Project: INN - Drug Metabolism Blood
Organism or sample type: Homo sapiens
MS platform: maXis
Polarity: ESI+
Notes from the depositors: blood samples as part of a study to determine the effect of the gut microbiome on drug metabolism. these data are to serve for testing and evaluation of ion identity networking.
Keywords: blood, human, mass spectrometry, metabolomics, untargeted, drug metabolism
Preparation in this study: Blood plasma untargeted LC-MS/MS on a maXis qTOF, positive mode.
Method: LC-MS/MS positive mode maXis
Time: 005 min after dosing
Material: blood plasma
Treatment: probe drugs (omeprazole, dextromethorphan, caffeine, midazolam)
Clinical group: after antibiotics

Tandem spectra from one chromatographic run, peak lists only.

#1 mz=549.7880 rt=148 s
549.788 (I=999),
110.071 (I=157),
175.116 (I=69),
296.150 (I=68),
324.149 (I=68),
159.092 (I=42),
314.998 (I=40),
316.131 (I=37),
138.062 (I=36),
170.061 (I=36),
453.189 (I=32),
297.155 (I=30),
251.129 (I=29),
254.148 (I=29),
473.251 (I=27),
225.100 (I=22),
543.213 (I=22),
489.315 (I=21),
474.202 (I=20),
288.126 (I=20),
306.117 (I=20),
307.115 (I=19),
505.812 (I=19),
111.073 (I=18),
143.052 (I=18),
252.131 (I=18),
308.960 (I=18),
406.005 (I=17),
207.096 (I=16),
158.095 (I=16),
224.941 (I=16),
132.079 (I=15),
165.076 (I=15),
164.815 (I=15),
377.225 (I=15),
446.208 (I=15)

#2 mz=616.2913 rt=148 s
540.012 (I=999),
287.945 (I=428),
289.940 (I=397),
490.986 (I=348),
267.939 (I=329),
563.767 (I=323),
613.120 (I=316),
413.973 (I=304),
262.927 (I=285),
270.918 (I=285),
292.945 (I=285),
557.992 (I=261),
331.962 (I=254),
597.353 (I=254),
349.707 (I=248),
525.103 (I=248),
349.960 (I=242),
356.952 (I=242),
333.948 (I=236),
512.827 (I=230),
608.840 (I=230),
484.830 (I=223),
145.988 (I=217),
256.086 (I=211),
397.008 (I=211),
455.977 (I=211),
524.200 (I=211),
558.044 (I=211),
256.000 (I=205),
159.079 (I=199),
345.971 (I=199),
600.987 (I=199),
478.747 (I=192),
597.011 (I=192),
561.908 (I=186),
269.939 (I=180)

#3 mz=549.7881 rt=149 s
549.786 (I=999),
110.070 (I=278),
324.143 (I=134),
296.149 (I=108),
175.120 (I=76),
159.091 (I=52),
138.063 (I=43),
271.171 (I=35),
435.173 (I=35),
454.215 (I=32),
540.778 (I=32),
111.076 (I=32),
329.145 (I=29),
251.125 (I=28),
325.150 (I=27),
306.118 (I=26),
246.104 (I=26),
228.096 (I=24),
217.070 (I=22),
307.130 (I=22),
533.046 (I=21),
375.159 (I=21),
497.741 (I=20),
199.087 (I=20),
301.749 (I=19),
315.004 (I=19),
450.431 (I=19),
471.224 (I=19),
304.098 (I=18),
489.320 (I=18),
458.883 (I=18),
526.031 (I=18),
269.127 (I=17),
130.096 (I=17),
200.951 (I=17),
225.126 (I=17)

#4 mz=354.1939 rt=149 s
120.080 (I=999),
175.117 (I=343),
210.124 (I=315),
322.184 (I=252),
254.161 (I=191),
195.114 (I=184),
293.012 (I=151),
348.195 (I=151),
158.095 (I=145),
245.124 (I=140),
299.164 (I=132),
162.109 (I=128),
176.110 (I=126),
121.082 (I=121),
209.139 (I=112),
217.135 (I=101),
321.671 (I=101),
157.105 (I=98),
212.141 (I=98),
190.091 (I=92),
326.998 (I=91),
294.018 (I=83),
138.106 (I=80),
98.065 (I=78),
211.122 (I=78),
275.168 (I=78),
348.859 (I=69),
152.068 (I=66),
263.138 (I=65),
114.086 (I=61),
218.131 (I=61),
83.052 (I=60),
324.187 (I=57),
348.164 (I=57),
166.136 (I=55),
344.173 (I=55)

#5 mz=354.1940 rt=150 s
120.079 (I=999),
322.184 (I=280),
293.013 (I=245),
254.164 (I=231),
158.090 (I=211),
348.185 (I=207),
210.118 (I=205),
175.118 (I=198),
121.084 (I=188),
305.157 (I=174),
321.667 (I=125),
264.159 (I=124),
162.110 (I=115),
112.087 (I=110),
194.131 (I=96),
195.113 (I=96),
167.117 (I=89),
124.087 (I=80),
157.106 (I=80),
332.178 (I=80),
191.095 (I=73),
217.141 (I=70),
114.085 (I=68),
345.007 (I=68),
253.132 (I=66),
165.103 (I=64),
258.153 (I=64),
313.676 (I=64),
162.090 (I=63),
177.100 (I=63),
299.159 (I=63),
299.682 (I=63),
318.670 (I=63),
321.186 (I=61),
323.183 (I=61),
351.225 (I=61)

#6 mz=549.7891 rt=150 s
549.788 (I=999),
110.071 (I=151),
296.149 (I=102),
472.738 (I=73),
224.115 (I=71),
246.107 (I=70),
526.183 (I=42),
138.065 (I=41),
470.245 (I=41),
473.235 (I=41),
228.105 (I=40),
111.076 (I=38),
311.933 (I=38),
544.781 (I=38),
159.072 (I=37),
538.505 (I=36),
105.057 (I=35),
220.927 (I=35),
297.146 (I=33),
525.216 (I=33),
364.908 (I=32),
540.782 (I=32),
173.129 (I=31),
298.928 (I=31),
384.263 (I=31),
463.956 (I=31),
279.123 (I=30),
486.908 (I=29),
270.109 (I=28),
356.160 (I=28),
453.240 (I=26),
507.734 (I=26),
497.083 (I=26),
529.263 (I=26),
547.140 (I=24),
178.888 (I=23)

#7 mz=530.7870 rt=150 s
530.788 (I=999),
227.118 (I=64),
402.217 (I=56),
475.005 (I=55),
314.196 (I=51),
217.130 (I=48),
262.934 (I=48),
515.780 (I=48),
329.186 (I=47),
408.227 (I=47),
195.111 (I=42),
166.017 (I=36),
140.078 (I=34),
284.847 (I=34),
477.008 (I=33),
528.201 (I=33),
252.115 (I=30),
524.932 (I=30),
218.079 (I=27),
384.211 (I=27),
157.128 (I=26),
361.179 (I=26),
486.235 (I=26),
488.319 (I=26),
504.848 (I=26),
523.002 (I=25)

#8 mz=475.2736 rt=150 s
413.898 (I=999),
414.230 (I=472),
357.721 (I=461),
185.126 (I=264),
183.149 (I=229),
86.095 (I=204),
459.261 (I=108),
112.086 (I=103),
157.131 (I=86),
358.220 (I=86),
415.236 (I=78),
473.198 (I=73),
470.446 (I=69),
247.127 (I=66),
177.124 (I=63),
186.091 (I=63),
415.183 (I=59),
383.017 (I=57),
393.211 (I=53),
279.109 (I=50),
226.940 (I=48),
253.167 (I=48),
210.159 (I=47),
156.113 (I=45),
203.084 (I=45),
363.142 (I=45),
416.915 (I=45),
158.134 (I=44),
379.016 (I=44),
420.866 (I=44),
185.102 (I=40),
462.499 (I=40),
393.169 (I=38)

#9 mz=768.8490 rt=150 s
768.850 (I=999),
645.327 (I=230),
758.423 (I=205),
574.300 (I=125),
759.419 (I=122),
274.100 (I=118),
460.165 (I=115),
187.071 (I=110),
646.339 (I=107),
676.319 (I=103),
320.119 (I=95),
233.160 (I=84),
445.250 (I=72),
676.811 (I=72),
284.088 (I=68),
141.066 (I=67),
244.092 (I=67),
614.192 (I=67),
313.114 (I=64),
446.151 (I=60),
256.094 (I=57),
359.116 (I=55),
760.860 (I=54),
446.246 (I=50),
750.843 (I=50),
442.176 (I=49),
675.809 (I=49),
468.782 (I=47),
304.132 (I=45),
633.214 (I=45),
733.273 (I=45),
517.173 (I=44),
267.113 (I=43),
562.213 (I=43),
575.290 (I=42),
327.111 (I=42)

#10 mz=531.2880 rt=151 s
531.290 (I=999),
358.849 (I=154),
121.087 (I=137),
380.237 (I=131),
361.194 (I=118),
347.198 (I=114),
157.115 (I=111),
217.136 (I=111),
391.855 (I=111),
468.890 (I=101),
474.832 (I=75),
414.846 (I=69),
400.915 (I=65),
316.905 (I=59),
175.117 (I=56)

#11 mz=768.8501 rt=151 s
768.853 (I=999),
645.326 (I=161),
445.245 (I=126),
187.072 (I=124),
758.420 (I=120),
274.104 (I=87),
574.293 (I=65),
759.836 (I=55),
646.326 (I=52),
676.334 (I=48),
759.416 (I=45),
446.145 (I=44),
675.817 (I=43),
760.345 (I=41),
313.109 (I=34),
331.211 (I=33),
120.081 (I=27),
175.119 (I=26),
632.786 (I=26),
331.122 (I=25),
460.164 (I=25),
185.059 (I=24),
271.134 (I=24),
669.320 (I=24),
260.086 (I=23),
632.302 (I=23),
676.818 (I=23),
632.232 (I=22),
633.208 (I=22),
226.958 (I=21),
428.147 (I=21),
461.177 (I=21),
371.746 (I=20),
96.890 (I=19),
586.204 (I=19),
761.272 (I=18)

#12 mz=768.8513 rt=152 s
768.851 (I=999),
645.327 (I=237),
445.252 (I=183),
574.294 (I=173),
313.109 (I=135),
676.322 (I=99),
428.148 (I=92),
460.166 (I=88),
175.118 (I=87),
187.084 (I=83),
446.155 (I=83),
758.404 (I=82),
284.090 (I=78),
243.093 (I=71),
675.805 (I=71),
760.326 (I=71),
145.056 (I=66),
575.303 (I=65),
161.021 (I=64),
759.397 (I=64),
759.828 (I=64),
379.705 (I=62),
424.150 (I=60),
760.416 (I=60),
614.939 (I=58),
242.072 (I=57),
667.347 (I=57),
687.580 (I=57),
751.290 (I=56),
367.302 (I=54),
574.251 (I=54),
203.140 (I=53),
646.336 (I=52),
751.355 (I=52),
201.085 (I=49),
233.161 (I=49)

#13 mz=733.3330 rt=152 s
733.332 (I=999),
242.077 (I=221),
445.244 (I=198),
255.106 (I=163),
343.122 (I=143),
344.122 (I=134),
724.810 (I=111),
185.057 (I=108),
123.042 (I=105),
245.086 (I=105),
682.011 (I=105),
228.973 (I=102),
418.879 (I=102),
646.335 (I=96),
724.328 (I=96),
623.911 (I=93),
691.222 (I=93),
405.213 (I=90),
547.253 (I=90),
239.098 (I=87),
408.810 (I=87),
120.079 (I=84),
182.082 (I=84),
427.183 (I=84),
620.206 (I=84),
707.317 (I=84),
173.129 (I=82),
354.152 (I=82),
656.368 (I=82),
229.097 (I=79),
514.951 (I=79),
645.310 (I=79),
619.153 (I=76),
491.193 (I=73),
389.119 (I=70)

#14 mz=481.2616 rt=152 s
481.259 (I=999),
116.036 (I=123),
191.119 (I=118),
310.142 (I=104),
358.965 (I=102),
303.020 (I=93),
366.852 (I=93),
378.807 (I=77),
390.874 (I=74),
414.977 (I=74),
340.960 (I=63),
320.832 (I=60),
320.945 (I=52),
440.018 (I=52),
242.930 (I=49),
381.008 (I=49)

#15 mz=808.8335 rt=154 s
808.841 (I=999),
645.324 (I=203),
759.841 (I=188),
442.150 (I=163),
760.346 (I=137),
743.263 (I=82),
313.120 (I=79),
540.123 (I=79),
574.299 (I=74),
715.787 (I=72),
445.254 (I=68),
591.009 (I=65),
714.759 (I=63),
761.596 (I=63),
354.124 (I=60),
371.113 (I=60),
470.167 (I=60),
696.779 (I=60),
800.308 (I=60),
268.089 (I=58),
332.197 (I=58),
83.020 (I=56),
212.139 (I=56),
283.106 (I=56),
397.167 (I=56),
579.175 (I=56),
761.354 (I=54),
256.099 (I=53),
302.100 (I=53),
668.741 (I=49),
666.808 (I=47),
740.882 (I=47),
424.215 (I=46),
499.182 (I=46),
556.842 (I=46),
187.071 (I=44)

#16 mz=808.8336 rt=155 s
808.831 (I=999),
759.851 (I=269),
256.109 (I=132),
760.862 (I=105),
645.336 (I=99),
668.845 (I=92),
761.285 (I=92),
614.201 (I=83),
445.241 (I=81),
336.124 (I=78),
646.345 (I=72),
311.003 (I=70),
532.866 (I=70),
665.027 (I=70),
627.316 (I=69),
697.744 (I=69),
137.173 (I=67),
760.340 (I=67),
277.212 (I=65),
801.092 (I=63),
587.870 (I=61),
685.560 (I=61),
758.387 (I=61),
158.966 (I=58),
261.155 (I=58),
582.964 (I=58),
271.142 (I=56),
574.290 (I=56),
231.190 (I=54),
600.844 (I=52),
175.114 (I=50),
524.875 (I=50),
529.069 (I=50),
625.865 (I=50),
666.174 (I=50),
381.191 (I=49)

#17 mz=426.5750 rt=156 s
285.134 (I=999),
216.927 (I=413),
110.071 (I=402),
227.114 (I=385),
387.898 (I=304),
267.150 (I=281),
358.876 (I=270),
120.083 (I=247),
286.143 (I=241),
414.195 (I=241),
221.116 (I=224),
415.206 (I=213),
259.012 (I=195),
350.227 (I=195),
343.956 (I=190),
226.115 (I=184),
257.134 (I=184),
394.230 (I=178),
227.012 (I=172),
152.924 (I=166),
349.858 (I=166),
331.196 (I=161),
266.880 (I=155),
224.912 (I=149),
258.140 (I=143),
326.885 (I=126),
365.136 (I=126),
310.952 (I=115),
282.903 (I=103),
309.206 (I=103),
396.172 (I=92)

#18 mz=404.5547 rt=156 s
288.205 (I=999),
251.149 (I=598),
86.098 (I=504),
175.118 (I=473),
401.289 (I=473),
201.128 (I=326),
402.289 (I=281),
398.889 (I=266),
166.059 (I=261),
252.153 (I=232),
173.127 (I=216),
170.056 (I=211),
245.165 (I=200),
223.154 (I=191),
271.179 (I=185),
348.672 (I=167),
361.193 (I=166),
289.205 (I=158),
327.155 (I=155),
234.126 (I=140),
159.073 (I=135),
339.666 (I=133),
353.661 (I=133),
324.142 (I=130),
229.180 (I=126),
284.132 (I=122),
325.149 (I=121),
158.091 (I=119),
318.151 (I=113),
399.215 (I=113),
340.674 (I=112),
131.079 (I=108),
275.730 (I=103),
277.160 (I=103),
199.182 (I=92),
79.065 (I=90)

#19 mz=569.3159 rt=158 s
569.314 (I=999),
207.073 (I=115),
455.997 (I=112),
455.095 (I=109),
171.112 (I=100),
488.454 (I=94),
501.945 (I=94),
544.457 (I=94),
512.794 (I=82),
86.094 (I=79),
253.142 (I=79),
452.879 (I=71),
513.974 (I=68),
526.991 (I=62),
454.889 (I=59),
459.301 (I=59),
537.252 (I=59),
437.191 (I=47)

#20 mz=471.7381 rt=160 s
86.095 (I=999),
132.102 (I=288),
296.147 (I=245),
324.141 (I=225),
159.087 (I=187),
87.101 (I=124),
439.147 (I=124),
306.117 (I=119),
359.943 (I=104),
316.128 (I=99),
435.078 (I=99),
245.189 (I=91),
325.112 (I=86),
397.691 (I=86),
407.189 (I=83),
133.105 (I=78),
315.035 (I=78),
397.174 (I=78),
238.082 (I=73),
246.182 (I=73),
325.155 (I=73),
155.093 (I=71),
199.175 (I=71),
80.946 (I=68),
297.128 (I=68),
354.849 (I=68),
358.032 (I=68),
159.069 (I=66)

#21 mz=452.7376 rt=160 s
263.137 (I=999),
370.703 (I=388),
408.238 (I=339),
120.080 (I=185),
443.728 (I=151),
264.137 (I=141),
435.325 (I=136),
110.069 (I=121),
312.682 (I=116),
321.680 (I=105),
391.206 (I=98),
289.001 (I=92),
444.229 (I=92),
408.973 (I=90),
336.224 (I=87),
425.867 (I=85),
161.093 (I=82),
195.109 (I=80),
265.019 (I=80),
270.012 (I=77),
313.157 (I=77),
330.158 (I=77),
361.181 (I=77),
167.112 (I=74),
239.090 (I=74),
261.329 (I=72),
421.268 (I=72),
185.125 (I=69),
269.070 (I=69),
450.290 (I=64)

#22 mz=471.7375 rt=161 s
86.096 (I=999),
132.101 (I=628),
324.144 (I=185),
397.187 (I=158),
133.104 (I=142),
306.123 (I=131),
296.149 (I=118),
245.184 (I=107),
87.100 (I=66),
165.077 (I=65),
383.186 (I=60),
195.087 (I=51),
169.074 (I=50),
207.092 (I=49),
341.163 (I=49),
332.207 (I=45),
397.679 (I=44),
251.126 (I=43),
120.055 (I=40),
349.171 (I=38),
316.122 (I=37),
225.113 (I=37),
325.139 (I=37),
392.201 (I=34),
428.176 (I=34),
159.089 (I=33),
368.121 (I=31),
110.067 (I=30),
215.178 (I=30),
440.444 (I=30),
308.119 (I=29)

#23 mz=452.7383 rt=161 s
263.139 (I=999),
350.171 (I=266),
452.737 (I=249),
361.190 (I=169),
370.196 (I=129),
370.692 (I=125),
254.168 (I=114),
408.232 (I=105),
443.724 (I=99),
274.155 (I=94),
165.009 (I=87),
120.077 (I=85),
157.101 (I=73),
210.144 (I=73),
209.140 (I=68),
195.113 (I=62),
185.099 (I=59),
391.218 (I=59),
361.687 (I=58),
241.094 (I=56),
264.138 (I=56),
421.234 (I=53),
149.054 (I=52),
194.899 (I=52),
429.736 (I=52),
100.113 (I=50),
322.165 (I=50),
356.191 (I=50),
367.032 (I=50),
164.915 (I=49),
274.117 (I=49),
416.226 (I=49),
450.237 (I=49),
440.234 (I=47)

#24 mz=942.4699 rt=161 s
942.468 (I=999),
940.502 (I=194),
619.332 (I=150),
811.371 (I=143),
613.295 (I=137),
256.843 (I=134),
322.135 (I=124),
728.049 (I=115),
708.896 (I=111),
197.018 (I=108),
913.830 (I=105),
827.933 (I=99),
875.697 (I=99),
291.072 (I=95),
296.146 (I=95),
341.177 (I=95),
690.314 (I=92),
789.778 (I=89),
175.032 (I=83),
833.761 (I=83),
199.070 (I=80),
324.141 (I=80),
435.166 (I=80),
611.235 (I=80),
80.948 (I=76),
766.663 (I=76),
603.219 (I=70),
717.874 (I=70),
866.210 (I=70),
453.184 (I=67),
698.293 (I=67),
704.883 (I=67),
891.798 (I=67),
672.651 (I=64),
845.987 (I=64),
428.237 (I=60)

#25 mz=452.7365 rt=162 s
263.139 (I=999),
370.197 (I=346),
350.170 (I=148),
264.138 (I=145),
217.134 (I=116),
361.695 (I=104),
380.237 (I=97),
408.225 (I=94),
356.212 (I=89),
177.110 (I=88),
312.671 (I=86),
322.176 (I=86),
361.194 (I=85),
313.178 (I=68),
452.734 (I=67),
132.108 (I=65),
254.161 (I=65),
120.079 (I=62),
348.190 (I=62),
212.101 (I=59),
299.165 (I=59),
265.147 (I=56),
155.078 (I=54),
436.340 (I=54),
443.728 (I=53),
212.909 (I=51),
321.671 (I=51),
101.026 (I=48),
322.651 (I=48),
364.789 (I=48),
195.112 (I=47),
209.164 (I=47),
328.910 (I=47),
428.859 (I=47),
262.953 (I=45)

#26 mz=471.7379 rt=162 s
132.101 (I=999),
86.096 (I=380),
296.146 (I=311),
245.184 (I=307),
324.144 (I=296),
453.190 (I=292),
349.661 (I=280),
159.091 (I=230),
428.086 (I=200),
306.116 (I=196),
197.023 (I=188),
435.175 (I=188),
307.137 (I=181),
325.151 (I=173),
325.944 (I=173),
138.070 (I=161),
456.716 (I=154),
327.134 (I=150),
133.101 (I=142),
223.153 (I=135),
453.051 (I=135),
152.080 (I=131),
155.123 (I=131),
338.927 (I=131),
362.120 (I=131),
390.815 (I=131),
87.097 (I=123),
217.080 (I=119),
448.971 (I=119),
278.967 (I=115),
328.354 (I=111),
438.193 (I=111),
173.127 (I=108),
332.211 (I=104),
365.150 (I=104),
444.202 (I=104)

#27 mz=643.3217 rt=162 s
173.130 (I=999),
432.066 (I=697),
616.201 (I=662),
201.122 (I=523),
101.071 (I=476),
140.069 (I=430),
252.154 (I=418),
480.223 (I=407),
395.706 (I=395),
580.269 (I=395),
363.223 (I=383),
494.784 (I=383),
530.930 (I=383),
129.095 (I=372),
268.008 (I=372),
572.113 (I=360),
620.037 (I=360),
207.123 (I=349),
539.281 (I=349),
382.162 (I=314),
560.819 (I=314),
195.081 (I=302),
440.884 (I=302),
603.180 (I=302),
172.987 (I=267),
220.102 (I=267),
442.792 (I=267),
512.970 (I=267),
473.356 (I=256),
305.166 (I=244),
602.026 (I=244),
230.992 (I=232),
272.130 (I=232),
468.204 (I=232),
490.943 (I=221)

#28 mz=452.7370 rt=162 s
263.141 (I=999),
120.079 (I=248),
452.736 (I=207),
370.203 (I=139),
237.134 (I=120),
264.140 (I=117),
311.091 (I=112),
347.185 (I=112),
321.679 (I=106),
356.196 (I=106),
399.204 (I=106),
157.099 (I=104),
238.134 (I=104),
356.719 (I=104),
275.120 (I=101),
296.132 (I=98),
443.738 (I=98),
361.683 (I=96),
332.162 (I=93),
334.785 (I=93),
245.126 (I=90),
308.288 (I=90),
362.191 (I=90),
394.921 (I=90),
217.114 (I=79),
255.163 (I=79),
350.160 (I=79),
351.216 (I=79),
255.141 (I=76),
410.231 (I=76),
315.135 (I=74),
355.748 (I=74),
265.155 (I=71),
275.157 (I=65),
190.031 (I=63),
296.914 (I=63)

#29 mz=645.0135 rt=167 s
645.011 (I=999),
354.978 (I=475),
436.864 (I=437),
456.943 (I=398),
338.186 (I=388),
495.798 (I=310),
557.026 (I=310),
310.154 (I=281),
133.082 (I=272),
376.800 (I=262),
518.889 (I=233),
380.153 (I=223),
616.787 (I=194),
544.787 (I=175),
586.339 (I=165)

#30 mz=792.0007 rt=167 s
791.999 (I=999),
263.133 (I=322),
577.287 (I=113),
777.429 (I=104),
253.110 (I=90),
241.129 (I=87),
156.077 (I=85),
788.156 (I=85),
209.112 (I=80),
400.190 (I=74),
450.763 (I=69),
462.673 (I=69),
615.795 (I=69),
214.087 (I=67),
405.187 (I=65),
644.022 (I=65),
742.708 (I=65),
527.747 (I=64),
614.319 (I=64),
172.052 (I=62)

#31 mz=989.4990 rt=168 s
989.502 (I=999),
882.479 (I=271),
886.643 (I=204),
888.290 (I=195),
280.137 (I=191),
348.943 (I=173),
143.062 (I=164),
924.464 (I=160),
721.853 (I=151),
504.937 (I=146),
749.926 (I=146),
841.796 (I=146),
367.168 (I=142),
737.873 (I=142),
968.502 (I=142),
620.005 (I=138),
690.716 (I=138),
750.039 (I=138),
862.557 (I=138),
923.964 (I=138),
972.149 (I=138),
622.433 (I=133),
678.705 (I=133),
824.862 (I=133),
800.705 (I=129),
896.346 (I=129),
644.997 (I=124),
831.667 (I=120),
939.977 (I=120),
328.757 (I=115),
798.157 (I=115),
905.983 (I=115),
760.703 (I=111),
809.065 (I=111),
809.845 (I=111),
392.223 (I=107)

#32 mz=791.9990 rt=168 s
263.139 (I=999),
792.010 (I=975),
577.267 (I=514),
615.824 (I=496),
263.096 (I=467),
577.777 (I=455),
742.375 (I=408),
310.140 (I=378),
780.751 (I=349),
780.379 (I=331),
788.404 (I=313),
527.748 (I=290),
446.700 (I=272),
579.276 (I=266),
764.350 (I=254),
141.820 (I=242),
534.735 (I=242),
761.843 (I=236),
322.144 (I=230),
763.659 (I=230),
616.295 (I=225),
772.083 (I=225),
226.114 (I=219),
479.136 (I=213),
262.127 (I=207),
581.916 (I=207),
762.576 (I=207),
584.821 (I=201)

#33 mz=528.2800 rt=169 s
86.096 (I=999),
132.102 (I=841),
454.228 (I=302),
245.186 (I=204),
201.121 (I=197),
251.148 (I=164),
437.226 (I=151),
130.067 (I=147),
398.705 (I=147),
462.728 (I=115),
255.136 (I=103),
510.765 (I=103),
159.092 (I=94),
453.737 (I=92),
173.119 (I=90),
467.223 (I=90),
398.181 (I=86),
324.144 (I=84),
144.081 (I=80),
252.151 (I=80),
337.126 (I=80),
360.971 (I=78),
506.216 (I=78),
288.134 (I=73),
411.154 (I=73),
454.725 (I=73),
406.701 (I=71),
470.205 (I=71),
87.099 (I=69),
323.181 (I=69),
332.214 (I=69),
473.184 (I=69),
528.274 (I=69),
457.190 (I=67),
407.132 (I=65),
449.243 (I=65)

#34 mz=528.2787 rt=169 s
86.096 (I=999),
132.102 (I=499),
397.183 (I=311),
251.144 (I=227),
453.728 (I=178),
454.726 (I=171),
245.191 (I=167),
166.059 (I=140),
437.232 (I=122),
110.069 (I=113),
449.735 (I=109),
519.781 (I=109),
201.127 (I=96),
385.146 (I=96),
252.152 (I=87),
370.185 (I=82),
136.077 (I=78),
236.924 (I=78),
448.740 (I=73),
394.927 (I=71),
332.217 (I=69),
253.147 (I=65),
130.104 (I=64),
316.140 (I=64),
514.273 (I=64),
132.078 (I=62),
133.102 (I=62),
327.153 (I=62),
336.977 (I=62),
406.696 (I=62),
87.101 (I=60),
301.975 (I=60),
365.152 (I=58),
510.273 (I=58)

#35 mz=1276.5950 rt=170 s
1276.592 (I=999),
1169.549 (I=164),
385.144 (I=154),
454.174 (I=154),
457.255 (I=145),
430.279 (I=135),
1048.963 (I=132),
524.261 (I=120),
839.812 (I=107),
980.739 (I=104),
1047.975 (I=104),
1048.480 (I=104),
215.138 (I=85),
851.260 (I=85),
1126.984 (I=85),
1038.679 (I=82),
1066.151 (I=82),
1086.130 (I=82),
859.853 (I=76),
1272.449 (I=76),
910.394 (I=72),
939.289 (I=69),
1105.507 (I=66),
1129.222 (I=66),
926.393 (I=60),
1172.498 (I=60),
562.844 (I=57),
1017.047 (I=54),
1144.737 (I=54),
1231.322 (I=54),
1087.726 (I=50)

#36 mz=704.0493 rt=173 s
644.014 (I=999),
701.490 (I=174),
645.008 (I=140),
646.020 (I=89),
702.517 (I=58),
83.020 (I=54),
542.160 (I=41),
80.945 (I=35),
514.893 (I=34),
428.790 (I=33),
539.122 (I=31),
636.829 (I=28),
583.100 (I=27),
628.763 (I=27),
464.836 (I=26),
482.861 (I=25),
489.925 (I=25),
598.861 (I=25),
497.830 (I=24),
562.800 (I=24),
624.692 (I=24),
484.749 (I=22),
542.799 (I=22),
558.782 (I=21)

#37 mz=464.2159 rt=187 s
464.220 (I=999),
297.121 (I=205),
447.237 (I=133),
289.167 (I=117),
271.245 (I=92),
258.115 (I=78),
421.001 (I=76),
366.978 (I=66),
211.121 (I=64),
218.992 (I=64),
406.033 (I=64),
133.079 (I=60),
316.127 (I=58),
346.008 (I=58),
346.808 (I=57),
425.981 (I=57),
462.165 (I=57),
203.065 (I=55),
404.187 (I=55),
347.032 (I=53),
364.826 (I=53),
286.091 (I=51),
253.187 (I=50),
462.213 (I=50),
282.913 (I=48),
285.163 (I=48),
374.152 (I=48),
211.146 (I=46),
262.142 (I=46),
271.109 (I=44),
280.124 (I=44),
311.118 (I=44),
391.184 (I=44),
137.064 (I=42),
213.159 (I=42),
389.172 (I=42)

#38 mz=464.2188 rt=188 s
464.217 (I=999),
297.120 (I=317),
298.117 (I=147),
376.168 (I=91),
289.162 (I=89),
407.104 (I=89),
273.132 (I=85),
135.118 (I=83),
141.013 (I=81),
253.195 (I=74),
224.096 (I=70),
257.128 (I=70),
319.067 (I=68),
344.848 (I=66),
432.890 (I=64),
173.024 (I=62),
218.159 (I=62),
239.174 (I=55),
270.230 (I=51),
373.877 (I=51),
311.136 (I=49),
269.127 (I=47),
199.119 (I=45),
385.063 (I=45),
388.997 (I=38),
330.197 (I=36),
404.183 (I=36)

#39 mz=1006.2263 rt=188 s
644.010 (I=999),
950.386 (I=105),
645.017 (I=103),
323.145 (I=63),
643.923 (I=61),
764.837 (I=61),
956.946 (I=61),
624.245 (I=57),
90.988 (I=56),
401.916 (I=49),
825.811 (I=49),
150.051 (I=47),
275.094 (I=47),
385.208 (I=47),
536.898 (I=47),
574.856 (I=47),
912.377 (I=47),
283.112 (I=44),
389.101 (I=44),
563.209 (I=42),
645.060 (I=42),
692.919 (I=42),
966.913 (I=42),
687.160 (I=41),
291.163 (I=37),
696.894 (I=37),
903.232 (I=35),
951.825 (I=35),
588.316 (I=32),
899.800 (I=32),
808.158 (I=30),
966.222 (I=29),
644.983 (I=27),
818.597 (I=27)

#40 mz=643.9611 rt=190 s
430.297 (I=999),
445.967 (I=886),
412.303 (I=821),
431.301 (I=773),
510.930 (I=773),
421.118 (I=628),
614.896 (I=628),
519.805 (I=612),
356.431 (I=580),
413.288 (I=548),
221.133 (I=515),
376.905 (I=515),
140.068 (I=500),
278.964 (I=467),
444.293 (I=467),
452.244 (I=435),
301.161 (I=403),
344.234 (I=403),
351.133 (I=403),
395.183 (I=403),
466.326 (I=403),
469.043 (I=403),
481.854 (I=403),
375.008 (I=387),
400.278 (I=387),
558.894 (I=387),
640.835 (I=387),
449.304 (I=370),
385.965 (I=354),
585.215 (I=354),
303.011 (I=338),
404.889 (I=338),
466.305 (I=338),
498.864 (I=338),
431.147 (I=322),
327.128 (I=306)
